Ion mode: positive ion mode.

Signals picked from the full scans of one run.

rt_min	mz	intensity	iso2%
0.30	385.379	3.0e4	-
0.30	395.313	3.0e4	-
0.30	395.241	2.9e4	-
0.30	351.214	2.5e4	-
0.30	380.254	1.7e4	-
0.31	391.284	4.1e5	-
0.31	373.246	1.2e5	-
0.31	370.330	9.6e4	-
0.31	388.255	9.6e4	-
0.31	358.331	4.6e4	-
0.31	350.342	4.0e4	-
0.31	362.269	3.8e4	-
0.31	357.355	3.6e4	-
0.31	374.243	2.7e4	-
0.31	380.065	2.6e4	-
0.31	361.272	2.5e4	-
0.31	375.323	2.4e4	-
0.31	350.165	2.3e4	-
0.31	373.221	1.7e4	-
0.32	369.383	3.2e5	-
0.32	389.251	2.3e5	-
0.32	350.243	1.1e5	-
0.32	394.329	7.9e4	-
0.32	359.232	7.2e4	-
0.32	364.223	5.9e4	-
0.32	353.229	4.9e4	-
0.32	357.263	3.3e4	-
0.32	378.202	3.1e4	-
0.32	378.169	2.9e4	-
0.32	361.236	2.5e4	-
0.32	398.944	2.5e4	-
0.32	397.308	2.2e4	-
0.32	350.317	1.9e4	-
0.32	359.279	1.8e4	-
0.32	392.375	1.8e4	-
0.33	369.299	3.9e5	-
0.33	360.362	3.4e5	-
0.33	389.291	3.3e5	-
0.33	352.321	3.0e5	-
0.33	370.243	3.0e5	-
0.33	365.278	2.2e5	-
0.33	361.220	1.9e5	-
0.33	367.282	1.1e5	-
0.33	375.306	7.4e4	-
0.33	397.398	6.0e4	-
0.33	365.320	5.9e4	-
0.33	364.343	5.6e4	-
0.33	373.296	4.5e4	-
0.33	382.210	4.5e4	-
0.33	375.347	4.4e4	-
0.33	353.352	4.1e4	-
0.33	365.265	3.8e4	-
0.33	378.298	3.1e4	-
0.33	374.101	2.0e4	-
0.33	364.201	1.9e4	-
0.34	355.284	6.9e5	-
0.34	377.215	1.7e5	-
0.34	363.330	1.0e5	-
0.34	385.272	9.8e4	-
0.34	386.276	9.3e4	-
0.34	388.356	6.9e4	-
0.34	381.145	6.7e4	-
0.34	360.084	6.5e4	-
0.34	396.108	5.3e4	-
0.34	378.347	5.1e4	-
0.34	353.362	4.0e4	-
0.34	363.288	3.5e4	-
0.34	362.992	3.3e4	-
0.34	396.295	3.0e4	-
0.34	393.252	3.0e4	-
0.34	387.327	2.6e4	-
0.34	363.142	2.1e4	-
0.36	383.315	6.4e5	-
0.36	384.395	4.0e5	-
0.36	383.141	3.9e5	-
0.36	368.425	3.5e5	-
0.36	376.227	2.7e5	-
0.36	375.250	2.3e5	-
0.36	366.372	1.7e5	-
0.36	369.320	1.2e5	-
0.36	390.276	1.0e5	-
0.36	398.206	1.0e5	-
0.36	381.264	9.2e4	-
0.36	356.276	5.4e4	-
0.36	367.066	4.1e4	-
0.36	358.337	3.5e4	-
0.36	375.199	3.5e4	-
0.36	359.206	3.4e4	-
0.36	398.196	3.0e4	-
0.36	362.079	3.0e4	-
0.36	359.285	3.0e4	-
0.36	386.908	2.5e4	-
0.36	364.282	2.5e4	-
0.36	391.317	2.3e4	-
0.36	396.346	2.1e4	-
0.42	411.310	3.8e4	-
0.42	414.178	3.5e4	-
0.42	405.210	1.8e4	-
0.43	402.360	7.4e4	-
0.43	415.272	5.9e4	-
0.43	427.340	2.5e4	-
0.43	408.340	2.4e4	-
0.43	408.209	1.8e4	-
0.44	441.188	4.2e4	-
0.44	446.371	2.8e4	-
0.44	408.369	2.8e4	-
0.44	431.325	2.5e4	-
0.44	414.252	2.4e4	-
0.44	413.304	2.2e4	-
0.44	425.257	2.1e4	-
0.44	414.247	1.8e4	-
0.45	414.324	6.4e4	-
0.45	437.235	4.3e4	-
0.46	425.136	3.8e4	-
0.46	428.335	1.8e4	-
0.48	428.306	1.2e5	-
0.48	403.307	1.0e5	-
0.48	407.386	9.8e4	-
0.48	408.307	6.9e4	-
0.48	407.225	3.6e4	-
0.48	423.327	3.1e4	-
0.48	441.322	2.5e4	-
0.48	427.247	2.3e4	-
0.48	416.147	2.0e4	-
0.48	422.287	1.9e4	-
0.48	430.089	1.8e4	-
0.49	419.277	3.1e5	-
0.49	401.343	2.5e5	-
0.49	413.324	2.3e5	-
0.49	409.183	8.8e4	-
0.49	409.162	6.0e4	-
0.49	421.341	5.3e4	-
0.49	406.353	4.5e4	-
0.49	423.199	4.2e4	-
0.49	444.309	4.1e4	-
0.49	402.394	3.3e4	-
0.49	406.293	3.3e4	-
0.49	447.383	3.0e4	-
0.49	420.332	2.6e4	-
0.49	418.220	2.5e4	-
0.49	403.378	2.0e4	-
0.49	447.848	1.8e4	-
0.49	440.360	1.7e4	-
0.50	400.248	5.5e5	-
0.50	428.374	3.2e5	-
0.50	436.159	2.1e5	-
0.50	445.368	8.9e4	-
0.50	411.272	8.7e4	-
0.50	421.241	5.6e4	-
0.50	403.231	3.7e4	-
0.50	403.359	3.4e4	-
0.50	403.202	2.7e4	-
0.50	404.279	2.7e4	-
0.50	423.345	2.6e4	-
0.50	417.284	1.9e4	-
0.51	437.193	7.6e5	-
0.51	439.378	2.0e5	-
0.51	401.267	1.4e5	-
0.51	415.342	6.6e4	-
0.51	431.232	6.3e4	-
0.51	415.145	4.9e4	-
0.51	448.375	4.9e4	-
0.51	446.295	4.3e4	-
0.51	430.293	4.1e4	-
0.51	443.333	3.5e4	-
0.51	408.391	2.8e4	-
0.51	417.372	2.7e4	-
0.51	409.272	2.5e4	-
0.51	415.037	2.3e4	-
0.51	445.120	2.1e4	-
0.51	409.311	1.8e4	-
0.51	424.311	1.7e4	-
0.52	429.373	7.5e5	-
0.52	429.319	5.0e5	-
0.52	441.296	4.1e5	-
0.52	426.358	3.5e5	-
0.52	439.291	3.2e5	-
0.52	414.271	1.4e5	-
0.52	447.292	1.3e5	-
0.52	427.389	1.1e5	-
0.52	440.409	9.9e4	-
0.52	420.281	8.2e4	-
0.52	419.315	8.1e4	14
0.52	426.219	6.8e4	-
0.52	405.246	5.7e4	-
0.52	424.363	5.4e4	-
0.52	436.258	5.0e4	-
0.52	421.221	4.6e4	-
0.52	410.336	4.3e4	-
0.52	438.503	4.2e4	-
0.52	424.426	4.1e4	-
0.52	422.397	3.8e4	-
0.52	432.237	3.1e4	-
0.52	415.255	2.8e4	-
0.52	448.348	2.6e4	-
0.52	442.356	2.2e4	-
0.52	420.347	1.9e4	-
0.52	433.241	1.8e4	-
0.52	418.163	1.7e4	-
0.56	460.358	3.5e4	-
0.57	486.113	5.2e4	-
0.57	488.334	2.1e4	-
0.58	463.378	8.4e4	-
0.58	492.403	4.4e4	-
0.58	466.374	2.9e4	-
0.58	488.234	2.5e4	-
0.58	494.529	1.9e4	-
0.58	489.269	1.8e4	-
0.58	491.430	1.8e4	-
0.58	480.412	1.7e4	-
0.58	467.352	1.7e4	-
0.59	481.312	4.3e4	-
0.59	465.287	3.2e4	-
0.59	468.541	2.5e4	-
0.59	499.285	1.7e4	-
0.61	491.411	5.8e4	-
0.61	481.262	5.0e4	-
0.61	454.213	4.2e4	-
0.61	460.256	3.7e4	-
0.61	487.110	3.7e4	-
0.61	472.316	2.1e4	-
0.61	456.441	2.1e4	-
0.61	453.319	1.8e4	-
0.62	478.866	2.2e5	25
0.62	485.361	1.2e5	-
0.62	468.390	1.2e5	-
0.62	459.259	3.9e4	-
0.62	452.519	3.5e4	-
0.62	485.382	2.8e4	-
0.62	456.244	2.4e4	-
0.62	499.377	2.3e4	-
0.62	471.330	2.3e4	-
0.62	452.482	2.3e4	-
0.62	492.881	1.9e4	-
0.62	479.350	1.8e4	-
0.62	492.282	1.7e4	-
0.63	456.310	1.2e5	-
0.63	469.387	1.2e5	-
0.63	463.288	1.1e5	-
0.63	463.448	9.0e4	-
0.63	476.367	6.8e4	-
0.63	467.947	5.0e4	-
0.63	491.318	3.7e4	-
0.63	454.389	3.2e4	-
0.64	467.373	3.3e5	-
0.64	457.287	1.0e5	-
0.64	497.237	9.8e4	-
0.64	458.141	6.3e4	-
0.64	480.550	5.4e4	-
0.64	466.397	5.1e4	-
0.64	471.261	4.8e4	-
0.64	451.380	4.1e4	-
0.64	462.277	3.8e4	-
0.64	471.347	2.5e4	-
0.65	463.303	7.0e5	-
0.65	473.345	5.6e5	-
0.65	457.350	2.7e5	-
0.65	481.389	1.3e5	-
0.65	496.339	9.5e4	-
0.65	453.355	7.8e4	-
0.65	475.322	7.6e4	-
0.65	491.248	5.9e4	-
0.65	471.310	5.5e4	-
0.65	493.278	4.8e4	-
0.65	499.451	4.4e4	-
0.65	483.328	3.7e4	-
0.65	484.320	2.2e4	-
0.65	462.393	1.8e4	-
0.65	451.289	1.8e4	-
0.65	453.300	1.7e4	-
0.65	460.238	1.7e4	-
0.67	467.409	4.6e5	4
0.67	477.379	4.5e5	21
0.67	458.349	2.6e5	-
0.67	479.279	2.1e5	-
0.67	486.356	2.0e5	27
0.67	456.338	1.9e5	-
0.67	498.239	1.5e5	-
0.67	484.472	1.4e5	-
0.67	489.356	1.1e5	-
0.67	487.231	1.1e5	-
0.67	499.311	8.8e4	-
0.67	490.322	8.2e4	-
0.67	479.332	7.3e4	-
0.67	459.328	7.2e4	-
0.67	482.326	4.7e4	-
0.67	486.331	3.8e4	-
0.67	452.395	3.5e4	-
0.67	461.393	3.2e4	-
0.67	485.274	2.6e4	-
0.67	469.206	2.2e4	-
0.67	481.223	2.1e4	-
0.67	479.482	2.1e4	-
0.67	471.420	2.0e4	-
0.67	490.396	2.0e4	-
0.67	459.278	2.0e4	-
0.67	461.313	1.9e4	-
0.68	466.534	3.1e5	-
0.68	497.276	2.8e5	-
0.68	463.355	2.3e5	-
0.68	495.569	2.0e5	-
0.68	487.298	2.0e5	-
0.68	469.365	1.7e5	-
0.68	476.301	1.6e5	-
0.68	475.363	1.5e5	-
0.68	461.273	1.5e5	-
0.68	485.345	1.2e5	-
0.68	481.365	8.9e4	-
0.68	470.259	8.4e4	-
0.68	451.231	8.2e4	-
0.68	497.362	6.0e4	-
0.68	482.363	5.5e4	-
0.68	481.241	4.9e4	-
0.68	459.306	3.8e4	-
0.68	458.305	3.3e4	-
0.68	464.451	3.0e4	-
0.68	495.899	2.8e4	-
0.68	459.417	2.7e4	-
0.68	481.347	2.0e4	-
0.68	480.315	2.0e4	-
0.68	465.216	2.0e4	-
0.68	483.347	2.0e4	-
0.68	491.299	1.8e4	-
0.69	473.318	1.1e6	-
0.69	496.443	2.9e5	-
0.69	493.425	2.6e5	-
0.69	484.341	1.1e5	-
0.69	496.303	1.0e5	-
0.69	481.423	6.7e4	-
0.69	456.405	6.2e4	-
0.69	479.410	6.0e4	-
0.69	480.514	5.6e4	-
0.69	452.197	4.6e4	-
0.69	496.420	3.8e4	-
0.69	485.303	3.8e4	-
0.69	475.254	3.5e4	-
0.69	464.350	3.1e4	-
0.69	454.358	2.9e4	-
0.69	460.136	2.6e4	-
0.69	495.218	2.4e4	-
0.69	453.337	2.1e4	-
0.69	451.427	1.9e4	-
0.77	509.255	5.3e4	-
0.80	522.418	6.4e4	-
0.81	522.434	5.3e4	-
0.81	530.529	4.0e4	-
0.81	509.362	3.4e4	-
0.82	515.336	4.0e4	-
0.82	503.304	3.5e4	-
0.83	542.265	4.0e4	-
0.84	503.245	4.4e4	-
0.84	522.496	4.1e4	-
0.89	558.509	1.6e5	-
0.89	569.569	1.6e5	-
0.92	563.376	2.3e5	-
0.92	557.531	9.6e4	-
0.93	573.396	3.3e5	-
0.93	573.347	3.2e5	-
0.94	586.434	9.1e5	-
0.94	565.478	2.3e5	-
0.94	589.430	1.5e5	-
0.95	586.540	1.6e6	-
0.95	554.338	3.0e5	-
0.95	561.374	2.2e5	-
0.95	564.538	2.1e5	-
0.95	589.379	1.2e5	-
0.97	575.430	1.3e5	-
0.99	565.519	2.0e6	8
0.99	591.532	1.1e6	-
0.99	566.570	9.6e5	-
0.99	561.311	7.7e5	-
0.99	554.513	5.8e5	-
0.99	585.288	1.6e5	-
1.00	569.456	1.3e6	-
1.00	572.344	8.9e5	-
1.00	593.596	4.9e5	-
1.00	572.385	4.7e5	-
1.00	563.538	4.6e5	-
1.00	577.578	4.0e5	-
1.00	577.455	2.9e5	-
1.00	586.490	1.9e5	-
1.00	599.389	1.9e5	-
1.00	562.453	1.9e5	-
1.01	551.503	4.0e7	-
1.01	573.487	3.4e7	-
1.01	578.522	2.7e7	-
1.01	552.332	7.9e6	-
1.01	550.491	6.7e6	-
1.01	587.547	4.7e6	-
1.01	580.537	2.8e6	-
1.01	587.466	2.6e6	-
1.01	596.475	2.0e6	-
1.01	598.490	1.9e6	-
1.01	593.456	1.7e6	-
1.01	587.501	6.2e5	-
1.01	561.523	5.8e5	-
1.01	594.326	5.6e5	-
1.01	562.490	3.6e5	-
1.01	561.397	3.3e5	-
1.01	567.440	3.3e5	-
